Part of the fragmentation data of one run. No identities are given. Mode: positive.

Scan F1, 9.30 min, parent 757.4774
# mass/charge	Int.
757.4786	1000
194.9961	152
601.4924	93
755.4340	86
109.0932	64
505.3248	63
737.4388	60
554.3455	52
614.4557	51
602.4983	49
245.1351	46
447.2739	45
565.5002	44
566.5038	43
235.1410	42
587.4600	42
738.4424	42
635.8792	42

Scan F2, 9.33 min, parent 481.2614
# mass/charge	Int.
481.2634	1000
343.2057	236
245.1374	224
479.2866	148
196.0152	113
184.8749	111
219.1620	110
400.2772	105
135.0691	100
121.0941	97
166.0754	94
479.1741	94
421.1316	93
344.2210	91
301.1408	89
261.8427	86
437.3537	86
464.4333	86

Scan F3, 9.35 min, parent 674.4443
# mass/charge	Int.
533.4297	1000
534.4353	386
121.0955	229
223.1969	153
535.4372	149
237.2127	140
109.0958	124
184.8805	124
671.4078	116
95.0816	109
111.1084	109
280.2525	109
219.2025	107
205.1848	91
123.1107	90
102.0617	81
478.0262	75
534.5229	75

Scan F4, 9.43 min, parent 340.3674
# mass/charge	Int.
340.3659	1000
123.1197	107
88.0770	86
153.1308	75
111.1196	70
338.3504	70
257.2755	62
297.1870	60
100.1103	56
142.1658	55
147.0496	53
236.0801	52
240.2384	52
121.0331	51
139.0378	51
149.1518	51
237.1596	51
121.1052	50

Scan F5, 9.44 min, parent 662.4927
# mass/charge	Int.
521.4714	1000
522.4724	281
659.5192	179
280.2688	163
660.5376	135
117.0939	118
523.4903	116
311.2710	104
135.1192	97
211.2108	87
519.4588	85
637.7379	64
311.3058	63
637.9688	61
192.1881	60
219.2125	60
254.1474	60
285.2496	57

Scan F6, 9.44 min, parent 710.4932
# mass/charge	Int.
164.0134	1000
569.4722	662
547.4822	560
120.9697	554
710.4931	446
570.4725	332
548.4868	295
237.2310	292
667.4501	292
443.3242	256
668.4514	209
707.4786	186
109.1043	179
117.0934	176
456.2994	172
413.2141	167
545.4689	164
245.1619	154

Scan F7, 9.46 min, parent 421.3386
# mass/charge	Int.
421.3375	1000
321.1490	258
221.0592	139
203.0429	114
419.2386	106
140.1150	98
361.1958	95
121.0673	92
149.0271	92
400.4236	90
150.1044	85
198.0964	85
272.0491	84
310.2198	83
263.1519	81
419.2896	81
151.1535	80
299.2186	80

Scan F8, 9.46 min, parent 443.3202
# mass/charge	Int.
245.1544	1000
246.1583	152
243.1429	83
244.1381	57
441.3283	57
263.1631	55
315.1628	49
97.0641	48
176.0862	46
196.1259	46
130.1609	45
135.0875	44
189.0034	44
116.9426	43
177.9668	43
440.5202	42
441.2828	42
441.5215	42

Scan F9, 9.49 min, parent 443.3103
# mass/charge	Int.
245.1498	1000
243.1310	151
246.1509	150
443.3113	109
441.3344	65
242.7449	57
123.1185	52
231.1846	49
441.2999	47
193.1734	42
96.0832	38
145.1018	37
273.1656	37
254.2861	36
155.0414	35
179.0491	35
247.1640	35
261.1537	35

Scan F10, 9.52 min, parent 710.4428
# mass/charge	Int.
164.0014	1000
547.4467	611
120.9598	550
710.4413	511
569.4313	426
708.1393	403
570.4358	322
548.4504	313
667.4011	273
707.1394	249
237.2102	210
707.4209	174
145.9911	170
413.1897	155
668.4096	146
109.0947	132
571.4418	117
543.2186	107

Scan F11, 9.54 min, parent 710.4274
# mass/charge	Int.
163.9977	1000
569.4174	948
710.4231	743
547.4360	632
667.3887	532
120.9582	506
548.4367	362
570.4186	268
413.1773	173
668.3914	171
121.0918	152
145.9889	120
176.9841	101
414.1829	94
571.4218	94
431.1940	92
237.2053	88
587.4229	75

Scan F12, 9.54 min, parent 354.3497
# mass/charge	Int.
354.3510	1000
285.2829	167
284.2796	142
148.0817	89
218.9145	86
88.0685	83
148.9757	81
331.9668	80
83.0517	75
257.1721	75
144.0885	74
230.1272	74
124.0874	67
253.1015	67
308.2728	67
172.1589	66
167.0626	65
178.0495	65

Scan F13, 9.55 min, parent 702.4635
# mass/charge	Int.
561.4517	1000
562.4547	556
559.4343	323
251.2212	156
563.4587	143
237.2052	127
560.4373	104
149.1231	97
294.2596	92
299.0381	90
107.0784	80
95.0793	79
295.2643	77
135.1086	74
670.4010	74
446.6800	71
561.5434	70
416.2225	64

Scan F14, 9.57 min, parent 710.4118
# mass/charge	Int.
163.9947	1000
569.4039	645
547.4229	624
710.4099	488
120.9559	412
667.3743	282
570.4069	250
237.2037	178
548.4263	170
668.3724	112
413.1711	108
571.4167	90
431.1824	84
549.4320	83
137.1190	70
573.4371	67
111.1081	61
145.9850	56

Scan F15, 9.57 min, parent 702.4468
# mass/charge	Int.
561.4402	1000
562.4421	382
559.4258	170
237.1994	118
563.4438	112
311.2311	78
121.0903	66
251.2145	57
280.2400	52
184.0549	51
111.1059	50
560.4285	45
343.1865	42
164.1378	42
326.2470	42
83.0799	39
111.0704	39
135.1046	36

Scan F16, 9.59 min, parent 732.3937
# mass/charge	Int.
732.3951	1000
185.9731	181
167.9641	163
413.1710	132
184.0603	112
479.1943	106
478.1868	102
299.1711	78
435.1625	73
177.0994	66
689.3552	65
124.9275	53
381.2641	52
438.2441	49
554.3301	48
371.1989	47
690.3589	44
410.7377	44

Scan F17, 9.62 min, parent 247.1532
# mass/charge	Int.
124.0792	1000
148.0793	286
125.0816	219
165.1046	194
107.0514	107
136.0812	80
123.9133	77
136.0508	75
181.0899	74
191.0434	74
105.0645	70
178.0560	68
121.0970	66
119.0256	64
107.0791	59
166.1037	59
134.0597	58
153.0783	58

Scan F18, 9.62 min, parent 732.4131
# mass/charge	Int.
732.4083	1000
413.1797	428
167.9711	337
478.2084	271
299.1779	214
184.0644	131
185.9793	130
414.1825	121
300.1851	106
456.2227	104
699.9295	81
700.4430	77
438.2800	72
479.2098	67
282.1692	66
689.3707	66
173.0883	65
641.8816	65

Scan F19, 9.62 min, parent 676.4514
# mass/charge	Int.
535.4406	1000
536.4482	350
111.1099	174
673.3982	163
673.4627	161
109.0941	155
123.1077	155
311.2381	155
95.0779	153
237.2048	149
345.2206	136
674.9189	131
299.2402	128
109.0724	119
219.2004	106
83.0822	102
650.0359	102
225.2082	98

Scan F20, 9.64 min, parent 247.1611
# mass/charge	Int.
124.0834	1000
148.0849	227
165.1083	119
107.0868	107
203.1440	79
189.1149	72
125.0915	68
125.0791	66
130.0709	65
105.1210	62
190.0922	60
153.0416	59
91.0490	58
230.0891	58
205.1008	56
162.0963	55
107.0572	54
120.0751	54

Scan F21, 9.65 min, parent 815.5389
# mass/charge	Int.
815.5383	1000
389.2456	54
732.4287	52
813.5680	48
583.8671	47
549.4683	42
532.3257	41
766.5314	41
210.1219	41
625.4250	40
124.0779	39
458.2818	39
260.1429	39
809.0269	39
288.1944	38
808.4841	38
113.0575	37
698.7156	37

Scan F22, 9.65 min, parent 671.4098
# mass/charge	Int.
671.4125	1000
535.4675	109
283.2583	89
516.3245	86
668.3853	79
590.3842	77
669.3947	74
102.0669	69
124.0746	65
217.1239	64
99.0814	61
138.0922	59
483.9873	58
603.8298	58
243.1202	56
612.8957	55
622.3118	55
629.0790	55

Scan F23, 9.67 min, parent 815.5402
# mass/charge	Int.
815.5384	1000
186.1254	53
409.2572	48
389.2471	48
439.7785	45
148.0395	42
177.0875	38
244.1664	38
783.2279	36
260.9103	35
454.9627	33
552.3390	33
487.3288	33
498.1064	32
563.3632	32
771.4614	32
813.1049	32
437.7715	32

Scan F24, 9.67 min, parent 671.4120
# mass/charge	Int.
671.4118	1000
371.2496	152
409.2586	109
322.7052	106
535.4604	103
669.3747	99
188.0697	98
533.4348	97
528.3394	96
168.1016	89
668.4416	89
604.9063	88
328.2533	82
389.2485	78
669.3242	77
163.0015	76
165.1251	76
448.3240	76

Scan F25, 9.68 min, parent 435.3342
# mass/charge	Int.
435.3291	1000
136.0629	810
222.1830	795
426.7941	599
120.0841	547
182.9928	525
129.1049	511
186.2178	496
167.9935	489
196.0003	489
184.8931	474
210.9848	474
115.0704	467
166.1203	453
214.1789	453
361.0715	453
372.9992	445
89.0552	438

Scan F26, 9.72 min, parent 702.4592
# mass/charge	Int.
561.4505	1000
562.4532	431
237.2067	135
137.1243	109
251.2213	105
563.4540	102
95.0793	93
121.0939	82
135.1085	62
325.2517	58
149.1200	56
111.1086	55
294.2605	48
163.1417	41
280.2443	40
559.4391	37
219.1960	35
311.2376	35

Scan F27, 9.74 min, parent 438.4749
# mass/charge	Int.
438.4728	1000
225.0791	108
277.1076	91
121.0764	82
266.0974	80
357.1795	80
63.9048	79
213.0916	78
394.3785	76
270.3044	75
338.3157	75
187.0624	73
381.2478	70
147.1082	68
253.1359	66
299.3368	65
122.0891	63
208.9076	63

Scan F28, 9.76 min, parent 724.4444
# mass/charge	Int.
163.9981	1000
561.4487	605
583.4344	530
681.4022	452
562.4530	297
120.9586	296
682.3975	184
721.4179	179
585.4352	167
601.4306	164
722.4516	155
722.4173	149
415.2426	144
581.4097	143
724.4387	141
638.1725	135
584.4481	127
251.2163	126

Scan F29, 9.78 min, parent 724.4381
# mass/charge	Int.
163.9967	1000
120.9569	494
561.4532	448
583.4304	313
584.4276	299
427.1966	250
685.3909	241
724.4382	230
681.3985	213
682.3952	172
131.0764	169
562.4521	169
682.4336	147
720.4505	147
157.1126	141
413.1789	140
237.2072	127
721.4202	127

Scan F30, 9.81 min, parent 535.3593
# mass/charge	Int.
535.3589	1000
337.2112	287
391.2580	135
392.2590	102
365.2430	88
338.2174	70
136.0218	64
162.9875	52
405.2674	52
267.9708	52
533.3709	49
175.0693	49
221.1302	48
298.1127	48
449.2296	48
471.5006	48
533.3175	47
208.8668	45

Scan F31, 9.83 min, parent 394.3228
# mass/charge	Int.
394.3227	1000
134.0885	161
322.2343	31
323.2392	27
135.0924	17
355.2303	12
324.2441	9
210.1170	7
379.2925	7
158.9538	6
133.0813	6
391.0814	5

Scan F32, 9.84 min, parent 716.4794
# mass/charge	Int.
575.4674	1000
573.4521	822
576.4698	325
577.4727	263
574.4557	241
237.2070	167
109.0995	149
95.0793	122
308.2758	121
135.1073	120
177.1558	89
712.7734	83
306.2574	83
121.0935	81
149.1231	79
311.2318	76
265.2376	68
713.4413	66

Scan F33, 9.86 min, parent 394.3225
# mass/charge	Int.
394.3222	1000
134.0881	208
323.2390	47
135.0925	37
322.2313	29
355.2346	9
349.2130	7
379.2936	7
313.1839	6
324.2410	6
133.0815	6
252.1574	6
106.0563	5

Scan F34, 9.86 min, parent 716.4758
# mass/charge	Int.
575.4682	1000
573.4529	463
576.4690	455
574.4527	320
95.0803	234
109.0943	176
163.1372	162
308.2756	159
265.2353	151
577.4725	130
311.2417	127
337.2466	122
121.0934	117
135.1083	114
133.0918	101
111.1077	97
266.2365	96
339.2593	94

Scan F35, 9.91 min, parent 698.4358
# mass/charge	Int.
561.4583	1000
535.4464	136
164.0006	132
109.0947	129
120.9607	127
237.2065	122
698.4302	113
557.4255	103
149.1272	78
655.3903	72
123.1073	71
233.2136	63
311.2378	58
562.4540	58
251.2239	57
325.2584	57
558.4217	56
280.2556	53

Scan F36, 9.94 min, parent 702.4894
# mass/charge	Int.
561.4725	1000
562.4772	343
251.2301	114
135.1131	81
237.2152	73
563.4787	67
325.2647	57
121.0968	55
149.1284	49
294.2710	47
81.0663	46
153.1249	43
311.2515	40
109.0985	39
97.0977	37
95.0824	34
219.2067	32
123.1149	31

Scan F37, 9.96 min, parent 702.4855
# mass/charge	Int.
561.4706	1000
562.4729	433
563.4759	107
251.2304	89
237.2145	81
294.2713	69
135.1131	61
325.2639	61
121.0976	58
238.2159	52
149.1279	46
311.2480	45
97.0984	41
109.0986	39
123.1130	39
280.2543	38
95.0832	35
219.2026	33

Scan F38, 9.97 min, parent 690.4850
# mass/charge	Int.
549.4711	1000
547.4537	446
550.4717	340
95.0823	127
237.2166	127
81.0684	126
687.5096	125
548.4577	119
280.2530	111
121.0981	93
97.0957	92
311.2454	80
312.2555	77
239.2264	76
135.1106	70
551.4764	61
123.1136	59
125.1301	58

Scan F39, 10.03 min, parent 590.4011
# mass/charge	Int.
590.4063	1000
186.1193	170
588.4393	170
351.2359	120
157.0971	116
539.8521	116
410.2610	114
525.8567	114
184.0278	110
180.1222	109
205.0741	107
218.9929	107
365.0990	107
349.2492	105
454.2728	105
554.3780	103
331.2103	101
314.1987	99

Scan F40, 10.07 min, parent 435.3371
# mass/charge	Int.
435.3362	1000
303.1069	144
433.2657	111
387.1814	103
187.1150	98
137.0905	97
324.1906	95
184.8847	94
387.2166	92
376.1945	89
393.0828	88
200.9922	83
290.8925	83
194.0054	80
245.0724	78
162.9897	75
387.1540	75
415.3018	75

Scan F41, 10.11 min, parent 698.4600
# mass/charge	Int.
561.4651	1000
698.4601	370
237.2127	133
135.1128	120
121.0964	106
219.2013	106
111.1138	90
535.4506	87
107.0792	68
120.9596	67
325.2616	61
311.2504	60
137.1272	59
85.0992	58
164.0013	57
163.1463	56
557.4322	56
251.2294	54

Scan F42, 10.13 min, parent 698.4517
# mass/charge	Int.
561.4629	1000
698.4551	522
237.2126	182
325.2605	135
135.1136	123
164.0001	97
294.2625	70
146.0993	63
655.4020	63
83.0716	62
157.0211	61
490.0452	59
186.1189	58
108.0807	57
151.0770	54
584.3797	54
138.1035	54
315.1857	54

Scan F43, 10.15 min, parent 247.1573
# mass/charge	Int.
124.0820	1000
125.0869	257
148.0834	218
107.0571	146
161.0882	130
108.0626	123
189.1093	118
120.0711	116
230.1320	116
136.0606	112
232.0892	112
231.1543	111
140.0499	109
163.0926	109
165.1073	109
149.1007	105
164.1021	105
193.1547	103

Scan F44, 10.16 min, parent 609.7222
# mass/charge	Int.
609.7183	1000
467.2833	224
157.1140	209
233.1655	190
323.1963	158
337.1126	146
447.2761	146
103.0709	143
342.2160	139
175.1060	137
487.3095	137
123.0563	129
165.0737	125
371.2289	125
243.1196	116
505.4138	112
607.6296	112
133.0560	106

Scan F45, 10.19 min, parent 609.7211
# mass/charge	Int.
609.7202	1000
445.2555	167
607.4022	128
202.9963	126
295.1323	123
285.1405	119
176.1490	114
334.0969	113
466.0694	111
141.0679	109
564.3348	108
450.3217	106
524.3303	106
371.2285	104
175.1303	103
135.0744	101
496.3321	101
607.3712	101

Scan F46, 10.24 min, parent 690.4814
# mass/charge	Int.
549.4656	1000
550.4671	414
687.4388	161
547.4561	157
687.7722	138
409.2513	112
83.0830	101
311.2517	100
95.0818	96
551.4711	92
313.2610	91
521.6636	86
195.1496	85
670.9395	85
237.2119	83
583.3605	81
688.1250	79
107.0793	77

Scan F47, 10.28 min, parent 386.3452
# mass/charge	Int.
386.3448	1000
370.3135	76
371.3071	72
109.1055	53
173.1365	52
119.0118	50
163.0005	49
166.0742	48
262.1819	48
215.1292	47
325.2091	47
243.2181	46
143.1437	46
324.3242	46
119.0509	43
122.0608	42
149.0715	42
383.1105	42

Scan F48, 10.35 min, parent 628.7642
# mass/charge	Int.
628.7599	1000
389.2558	237
396.9256	186
127.1513	183
117.0982	181
344.2326	178
381.2531	176
597.8566	170
625.9235	168
612.9214	165
87.0471	158
342.2181	158
118.0941	155
461.2598	155
139.0721	153
175.1250	150
295.1026	150
394.9794	150

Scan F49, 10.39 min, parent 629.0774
# mass/charge	Int.
629.0782	1000
80.0562	89
438.7887	85
563.3633	84
587.3369	84
445.1351	82
448.3028	81
371.2266	78
612.9044	78
483.2628	76
509.3182	74
185.8897	73
503.3287	73
319.2227	71
379.7327	70
438.3166	70
505.3250	70
117.0883	69

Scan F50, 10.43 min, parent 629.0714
# mass/charge	Int.
629.0674	1000
389.2345	151
331.2041	140
612.3724	128
284.8030	119
351.2193	109
525.8270	102
152.0480	101
496.8162	100
587.3869	100
117.0868	98
430.1256	94
439.2518	93
243.1423	90
495.2158	90
496.2870	90
186.1177	88
214.1063	88

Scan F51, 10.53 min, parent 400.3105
# mass/charge	Int.
400.3108	1000
341.1552	106
174.0223	79
116.0553	77
172.1171	71
231.0699	70
384.2783	70
127.0635	67
311.2723	66
380.2694	64
296.2719	61
284.2292	60
162.9821	59
311.1285	59
343.0910	59
398.2744	59
301.1435	58
271.0908	55

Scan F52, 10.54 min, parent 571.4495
# mass/charge	Int.
571.4501	1000
569.2388	182
343.1804	110
569.3176	98
107.9591	95
373.1864	94
569.4196	94
336.1273	92
312.2656	91
226.0154	87
437.1854	87
215.1022	86
167.9697	84
371.1120	84
162.9810	83
144.0619	81
219.0412	81
254.0853	81

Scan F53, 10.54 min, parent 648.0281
# mass/charge	Int.
648.0256	1000
380.2023	285
554.2987	244
438.2348	206
525.2932	177
87.0342	169
517.2800	158
416.2290	156
177.1077	150
201.0200	148
609.3486	146
645.3688	144
408.1776	142
219.1531	140
272.9333	140
474.2531	140
570.9951	140
621.3422	140

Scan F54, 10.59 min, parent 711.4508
# mass/charge	Int.
711.4537	1000
164.0049	267
707.1714	255
669.4183	249
247.8182	239
359.2189	230
516.8174	230
709.9259	224
108.0806	221
334.1611	221
120.9635	218
400.2420	212
238.8015	206
351.2071	206
697.3521	206
465.6601	200
571.3434	200
533.3293	194

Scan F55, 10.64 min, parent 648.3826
# mass/charge	Int.
648.3867	1000
389.2148	153
467.7760	151
554.8286	150
467.2727	146
438.2426	129
438.7515	115
117.0854	112
525.2937	107
473.9467	104
313.1705	101
496.2888	97
635.0768	97
118.0849	95
419.1949	91
525.7996	91
526.3215	91
82.9393	90

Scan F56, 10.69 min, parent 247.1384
# mass/charge	Int.
124.0731	1000
148.0697	228
231.1303	160
125.0759	143
187.0936	117
104.0339	109
162.0560	105
165.1005	105
136.0453	104
162.0256	104
107.0445	100
178.0825	99
149.0770	97
137.0791	94
188.0546	94
93.0583	88
151.0885	87
245.1008	85

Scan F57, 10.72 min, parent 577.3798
# mass/charge	Int.
577.3815	1000
575.3501	184
433.2807	133
97.0809	105
365.1505	96
575.3040	93
295.1808	92
365.2285	92
241.0155	91
494.2870	91
235.1451	87
328.2022	87
367.2389	84
242.9451	81
366.2315	80
367.1589	80
117.0737	77
354.9628	77

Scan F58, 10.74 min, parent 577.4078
# mass/charge	Int.
577.4083	1000
365.2455	218
433.3025	113
373.2117	104
434.3094	98
574.4890	91
123.1088	83
447.3228	77
369.1183	71
575.3765	71
532.0952	69
410.1346	68
425.2922	67
140.0281	66
368.4187	66
574.8522	65
295.1262	64
327.2120	58

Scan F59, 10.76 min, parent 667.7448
# mass/charge	Int.
667.7444	1000
525.8181	126
525.3304	112
612.3813	102
467.2851	100
475.2845	86
496.3035	79
651.6467	74
390.2919	73
438.2729	72
603.0850	71
448.2573	68
524.2967	68
528.9451	67
487.7949	63
331.2113	62
146.0860	61
117.0889	60

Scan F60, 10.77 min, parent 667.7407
# mass/charge	Int.
667.7388	1000
505.3018	76
651.6674	64
115.0694	58
498.0747	57
663.1608	57
351.2006	52
555.8887	52
233.1595	51
636.8837	51
157.0920	50
401.2273	49
409.2505	49
267.1595	49
555.3311	48
209.1112	47
545.0220	47
103.0660	46

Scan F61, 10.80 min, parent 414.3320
# mass/charge	Int.
414.3315	1000
358.1780	111
279.9841	102
247.0723	98
119.0725	95
398.2927	93
396.1971	91
250.1691	90
273.2003	86
328.2453	86
354.2837	83
208.0019	77
299.1301	76
288.1115	75
371.1982	73
223.0670	72
315.1082	72
412.2454	71

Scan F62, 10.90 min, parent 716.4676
# mass/charge	Int.
716.4666	1000
575.4975	302
380.2268	242
550.4819	216
433.2584	211
516.3369	196
137.1319	189
168.1070	185
311.2145	178
164.9542	172
699.4906	170
700.4689	167
469.9532	161
525.3287	161
712.4628	161
157.0994	159
474.9568	154
583.3889	154

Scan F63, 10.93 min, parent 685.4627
# mass/charge	Int.
685.4656	1000
495.8340	145
286.8787	135
487.8848	129
683.4661	129
581.0848	114
89.0642	112
455.0454	112
679.4921	112
352.2421	111
504.0035	111
433.7825	107
512.6899	105
140.0778	104
392.2827	104
168.1124	102
346.9676	102
518.6986	101

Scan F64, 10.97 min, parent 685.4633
# mass/charge	Int.
685.4636	1000
380.2643	58
683.4756	58
438.3139	55
681.8128	55
447.3113	54
255.1723	48
493.6931	43
267.1873	40
496.3582	39
493.3443	38
599.9091	38
409.2911	36
115.0777	36
379.2648	36
429.3114	36
505.3570	36
56.9521	35

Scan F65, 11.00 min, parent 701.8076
# mass/charge	Int.
701.8132	1000
561.4822	400
157.1006	205
319.2147	189
700.1967	189
379.2292	173
410.2716	173
480.2967	167
95.0860	164
473.9700	164
105.0541	162
186.1266	158
168.1024	155
576.3895	153
433.2708	144
313.1999	142
342.2215	139
111.1111	137

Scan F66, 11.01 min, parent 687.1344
# mass/charge	Int.
687.1372	1000
685.4362	676
389.2533	140
438.2851	132
496.3385	99
409.2605	98
429.2878	97
612.9156	94
642.3722	75
679.4543	75
175.1313	72
590.3697	68
546.6987	66
474.3085	63
219.1404	61
447.2981	58
549.4906	58
93.0693	57

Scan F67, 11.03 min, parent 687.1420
# mass/charge	Int.
687.1418	1000
685.4449	201
351.2268	59
549.5031	54
496.3349	53
409.7662	53
389.2529	52
458.3074	51
447.2943	49
679.4617	49
554.8820	48
641.9369	47
467.3148	43
467.8138	43
680.4733	40
351.7430	39
350.2681	39
99.0811	38

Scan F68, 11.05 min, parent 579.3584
# mass/charge	Int.
579.3572	1000
577.4763	136
577.4189	106
184.0709	95
191.8849	95
272.1381	92
515.1714	88
229.1517	84
374.2242	83
199.0077	80
230.2484	80
233.0805	80
165.9698	78
221.0063	77
246.0734	77
307.1074	77
322.3133	77
377.2166	77

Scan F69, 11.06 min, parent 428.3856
# mass/charge	Int.
428.3867	1000
158.9677	123
315.1927	87
184.9789	53
226.9532	50
253.0596	47
163.0069	46
174.0902	46
411.2252	46
219.0981	45
90.9755	44
413.2837	43
171.0635	43
215.0679	43
332.1350	43
422.8721	43
305.0952	41
313.2217	41

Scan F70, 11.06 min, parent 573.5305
# mass/charge	Int.
573.5271	1000
241.0433	107
209.1244	103
375.2319	96
148.0856	90
273.0624	88
369.2679	84
235.0746	82
538.3153	82
315.1879	81
301.1358	80
458.8015	80
147.0834	78
505.0782	78
571.2328	78
327.2009	77
301.1772	72
363.9846	71

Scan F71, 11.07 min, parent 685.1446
# mass/charge	Int.
505.3233	1000
447.2988	916
496.3237	824
409.2700	810
247.8248	796
525.3414	747
683.4213	747
525.8521	711
565.8671	620
201.0227	605
562.3637	599
680.4780	599
554.3558	578
438.7959	549
313.1949	542
389.2419	542
620.4161	542
681.4026	528

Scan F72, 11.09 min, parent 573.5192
# mass/charge	Int.
573.5173	1000
569.9497	78
570.3693	68
235.0094	58
373.2369	55
76.0703	52
232.0414	51
288.3466	49
327.2309	49
289.1337	48
133.0902	47
250.0377	46
323.6841	46
443.3748	44
165.1122	44
101.0542	43
231.0523	43
299.0881	43

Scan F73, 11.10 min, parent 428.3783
# mass/charge	Int.
428.3799	1000
158.9675	73
192.9976	68
189.0468	65
203.0565	61
211.0222	61
293.2056	60
338.3382	59
241.0790	58
398.1572	58
408.3283	58
175.1167	56
155.0997	53
269.0971	53
327.2201	53
385.1437	52
426.3913	51
344.1808	49

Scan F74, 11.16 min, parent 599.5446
# mass/charge	Int.
599.5479	1000
297.3026	84
345.1993	76
556.3005	76
255.1232	73
135.0242	71
575.8334	71
141.0686	68
296.2923	68
328.2419	68
405.2097	68
158.9592	67
184.0333	64
329.2010	64
355.0377	64
490.8007	60
596.3876	59
499.9016	57

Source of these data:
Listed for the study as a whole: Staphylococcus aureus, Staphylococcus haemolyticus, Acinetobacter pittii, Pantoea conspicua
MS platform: maXis
Run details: method: C18 reversed phase, positive mode, maXis Impact; material: bacterial isolate extract; extract: 50% methanol
Study: Metabolome vs Metagenome Project
Tags: Bacteria, ISS
Repository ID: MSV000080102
